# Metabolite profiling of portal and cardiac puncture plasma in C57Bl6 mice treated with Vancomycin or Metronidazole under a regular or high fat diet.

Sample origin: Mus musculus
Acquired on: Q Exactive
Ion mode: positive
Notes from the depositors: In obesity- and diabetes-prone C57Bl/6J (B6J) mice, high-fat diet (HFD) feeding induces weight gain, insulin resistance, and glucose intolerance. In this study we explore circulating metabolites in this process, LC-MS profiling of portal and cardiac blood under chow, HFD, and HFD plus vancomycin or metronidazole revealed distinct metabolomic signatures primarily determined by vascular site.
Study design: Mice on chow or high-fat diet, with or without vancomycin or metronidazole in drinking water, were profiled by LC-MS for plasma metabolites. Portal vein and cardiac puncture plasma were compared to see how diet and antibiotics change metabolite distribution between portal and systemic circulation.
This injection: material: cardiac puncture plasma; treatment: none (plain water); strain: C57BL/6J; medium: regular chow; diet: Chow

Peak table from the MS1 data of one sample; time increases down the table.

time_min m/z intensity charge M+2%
4.80 168.064 1.2e6 - -
4.80 159.925 3.5e5 - -
4.80 159.038 1.4e6 - -
4.81 233.061 5.0e5 - -
4.81 533.261 4.1e5 - -
4.81 408.277 3.0e5 - -
4.82 639.949 8.0e5 - -
4.83 157.027 1.5e6 - -
4.83 157.042 1.2e6 - -
4.83 83.016 6.9e5 - -
4.83 182.103 3.9e5 - -
4.84 158.041 5.3e5 - -
4.84 335.003 9.0e5 - -
4.84 162.075 3.4e5 - -
4.85 639.935 6.4e5 - -
4.86 408.275 3.8e5 - -
4.86 239.992 6.6e5 - -
4.87 145.049 1.3e6 - -
4.87 175.001 1.2e6 - -
4.87 290.073 6.4e5 - -
4.87 182.102 2.6e5 - -
4.88 215.058 1.0e6 - -
4.88 295.064 2.7e6 - -
4.89 410.048 4.2e5 - -
4.89 387.065 3.3e5 - -
4.90 159.984 6.0e5 - -
4.90 639.949 3.2e5 - -
4.91 162.075 1.6e6 - -
4.91 85.028 1.2e6 - -
4.91 616.171 5.5e5 - -
4.91 294.001 2.2e5 - -
4.91 274.085 1.1e6 - -
4.92 639.957 2.6e5 - -
4.93 171.148 5.6e5 - -
4.93 81.025 2.5e6 - -
4.93 145.049 1.9e6 - -
4.93 160.024 5.3e5 - -
4.93 275.991 4.0e5 - -
4.93 159.986 3.0e5 - -
4.94 127.038 1.1e6 - -
